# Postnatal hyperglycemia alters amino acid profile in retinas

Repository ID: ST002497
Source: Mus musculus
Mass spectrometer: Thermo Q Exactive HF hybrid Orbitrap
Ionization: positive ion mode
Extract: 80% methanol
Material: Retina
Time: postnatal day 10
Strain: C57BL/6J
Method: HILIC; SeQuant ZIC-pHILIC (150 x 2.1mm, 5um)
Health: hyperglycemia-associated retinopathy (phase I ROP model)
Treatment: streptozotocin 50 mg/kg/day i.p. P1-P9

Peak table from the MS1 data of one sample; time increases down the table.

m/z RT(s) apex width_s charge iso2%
387.3189 160 1.5e5 14 - -
147.0651 160 1.5e5 17 - -
299.2578 160 1.5e5 18 - -
380.3369 160 1.4e5 17 - -
262.1435 160 1.3e5 13 - -
281.1017 160 1.3e5 13 - -
321.1693 160 1.3e5 13 - -
177.0968 160 1.2e5 10 - -
288.2530 160 1.2e5 15 - -
340.2844 160 1.2e5 15 - -
149.0560 160 1.1e5 10 - -
223.1565 160 1.1e5 11 - -
324.2894 160 1.1e5 12 - -
280.2633 160 1.0e5 20 - -
256.2633 160 1.0e5 21 - -
330.2635 160 1.0e5 15 - -
332.2791 160 9.6e4 14 - -
418.2432 160 9.4e4 12 - -
386.1960 160 8.9e4 13 - -
528.4108 160 8.4e4 14 - -
165.0546 160 7.7e4 9 - -
279.2316 162 4.2e5 15 1 -
416.2275 162 2.8e5 13 1 -
272.2006 162 2.5e5 18 - -
581.7028 162 2.4e5 20 3 -
404.0629 162 2.1e5 13 - -
221.1171 162 2.0e5 18 - -
91.0548 162 2.0e5 18 - -
295.2266 162 1.8e5 17 - -
271.2265 162 1.7e5 17 - -
161.0960 162 1.5e5 15 - -
277.2159 162 1.4e5 15 - -
387.0451 162 1.4e5 13 - -
314.1958 162 1.3e5 13 - -
276.2167 162 1.3e5 13 - -
338.1959 162 1.2e5 13 - -
312.2164 162 1.2e5 11 - -
134.0965 162 1.1e5 13 - -
436.2535 162 9.5e4 11 - -
331.0019 162 9.5e4 15 - -
292.2845 162 9.0e4 8 - -
311.2213 162 7.1e4 8 - -
508.2226 162 6.3e4 16 - -
236.1126 164 5.0e5 11 - -
703.5752 164 4.6e5 35 - -
687.4326 164 4.4e5 21 2 -
665.4196 164 4.4e5 24 2 -
508.1804 164 3.7e5 18 1 -
277.7116 164 3.7e5 16 2 -
753.4722 164 3.5e5 26 2 -
621.3930 164 3.5e5 22 2 -
270.1486 164 3.5e5 14 - -
118.0654 164 3.3e5 19 - -
432.2378 164 3.3e5 20 1 -
277.1795 164 3.2e5 13 - -
797.4984 164 3.2e5 23 1 -
731.6066 164 2.7e5 44 1 -
552.6864 164 2.6e5 15 - -
508.6602 164 2.6e5 25 3 -
272.2581 164 2.5e5 16 - -
577.3669 164 2.5e5 24 2 -
194.0811 164 2.5e5 10 - -
239.1275 164 2.5e5 16 - -
369.1694 164 2.3e5 18 - -
413.1761 164 2.3e5 14 - -
819.5114 164 2.2e5 26 - -
260.1677 164 2.2e5 13 - -
295.1901 164 2.1e5 17 - -
121.0286 164 2.0e5 13 - -
326.1960 164 1.8e5 15 - -
479.3092 164 1.8e5 20 - -
210.1348 164 1.6e5 10 - -
159.0651 164 1.3e5 11 - -
409.1618 164 1.2e5 16 - -
237.1120 164 1.1e5 13 - -
790.3797 164 1.0e5 9 - -
415.2110 164 1.0e5 11 - -
908.0654 164 9.6e4 15 - -
155.1429 164 9.0e4 9 - -
326.1781 164 8.5e4 19 - -
507.1843 164 7.6e4 11 - -
249.1120 164 7.4e4 16 - -
334.2947 164 6.4e4 8 - -
249.1847 164 6.3e4 15 - -
643.4062 166 3.5e5 24 2 -
338.1415 166 3.4e5 13 1 -
232.1693 166 3.3e5 14 - -
288.1050 166 3.2e5 16 - -
235.1326 166 3.1e5 19 - -
775.4851 166 2.7e5 25 2 -
258.2061 166 2.6e5 16 - -
182.1288 166 2.6e5 11 - -
367.2687 166 2.4e5 14 - -
328.2116 166 2.1e5 11 - -
599.8819 166 1.9e5 19 - -
555.3538 166 1.9e5 21 2 -
429.2067 166 1.6e5 18 - -
570.2826 166 1.6e5 22 1 -
308.2198 166 1.5e5 17 - -
611.3882 166 1.4e5 21 - -
526.3133 166 1.4e5 22 - -
269.2108 166 1.4e5 13 - -
246.0978 166 1.4e5 11 - -
732.4621 166 1.3e5 16 - -
485.3583 166 1.3e5 19 - -
119.0494 166 1.3e5 20 - -
278.2476 166 1.3e5 19 - -
863.5381 166 1.2e5 28 - -
201.1358 166 1.2e5 10 - -
290.1418 166 1.1e5 8 - -
266.1385 166 1.1e5 16 - -
209.0596 166 1.0e5 9 - -
434.9485 166 8.6e4 13 - -
489.3142 166 8.0e4 9 - -
203.1065 166 8.0e4 16 - -
464.9682 166 7.7e4 18 - -
344.2065 166 7.2e4 9 - -
244.2268 166 6.4e4 6 - -
408.2224 167 3.6e5 13 - -
194.1400 167 2.8e5 11 - -
225.1484 167 1.6e5 18 - -
177.1134 167 1.5e5 8 - -
241.0856 167 1.2e5 13 - -
313.2368 167 9.5e4 21 - -
191.1640 169 4.7e5 13 - -
116.0531 169 4.4e5 16 - -
158.1539 169 3.6e5 11 - -
236.1643 169 2.0e5 15 - -
241.1730 169 1.5e5 14 - -
265.1431 169 1.1e5 14 - -
387.3146 169 1.0e5 9 - -
308.2064 169 1.0e5 11 - -
213.1485 169 9.0e4 8 - -
197.1534 169 8.9e4 14 - -
309.0754 169 8.1e4 8 - -
208.1906 169 7.9e4 10 - -
328.1539 169 7.5e4 11 - -
420.2012 169 7.4e4 11 - -
209.1536 169 6.6e4 23 - -
269.1744 169 6.4e4 34 - -
195.1015 169 5.8e4 12 - -
267.1852 170 2.3e5 19 - -
218.0667 170 1.8e5 11 - -
272.1852 170 1.8e5 13 - -
192.1381 170 1.7e5 12 - -
207.1015 170 1.3e5 12 - -
456.3166 170 1.3e5 14 - -
111.0808 170 1.2e5 13 - -
533.3406 170 1.1e5 22 - -
242.1383 170 1.1e5 10 - -
254.1207 170 1.1e5 8 - -
217.1222 170 1.0e5 16 - -
348.2741 170 9.9e4 26 - -
181.1222 170 9.2e4 27 - -
211.1691 170 8.3e4 10 - -
172.1695 170 7.9e4 13 - -
511.3276 170 7.8e4 19 - -
458.3322 170 7.6e4 7 - -
93.0704 170 6.2e4 16 - -
370.2792 170 6.1e4 9 - -
217.1619 172 3.8e5 13 - -
255.1588 172 3.3e5 13 - -
295.1802 172 3.1e5 16 1 -
224.1854 172 3.0e5 11 - -
502.2926 172 2.9e5 18 1 -
332.0848 172 2.6e5 18 - -
243.1271 172 2.5e5 13 - -
426.3574 172 2.5e5 17 1 -
237.1483 172 2.3e5 13 - -
448.3420 172 2.2e5 16 - -
544.3398 172 2.2e5 19 1 -
335.2115 172 2.0e5 14 - -
214.1799 172 2.0e5 14 - -
298.1469 172 1.9e5 14 - -
438.2978 172 1.5e5 19 - -
276.1382 172 1.4e5 11 - -
304.1804 172 1.3e5 19 - -
165.0909 172 1.3e5 18 - -
424.3419 172 1.2e5 17 - -
274.0836 172 1.1e5 6 - -
239.1639 172 9.8e4 17 - -
236.1278 172 9.8e4 9 - -
219.1379 172 9.4e4 18 - -
428.3731 172 9.4e4 22 - -
464.3134 172 9.3e4 16 - -
302.1959 172 7.1e4 20 - -
251.1639 172 6.9e4 19 - -
568.3399 173 4.9e5 20 1 -
207.1590 173 4.5e5 11 - -
464.2994 173 2.0e5 28 - -
704.5785 173 1.8e5 40 - -
149.0597 173 1.8e5 12 - -
200.1643 173 1.7e5 13 - -
331.2474 173 1.6e5 14 - -
295.2112 173 1.4e5 9 - -
187.1721 173 1.4e5 12 - -
222.1487 173 1.3e5 9 - -
480.3084 173 1.2e5 18 - -
233.1168 173 1.2e5 10 - -
217.1067 173 1.1e5 9 - -
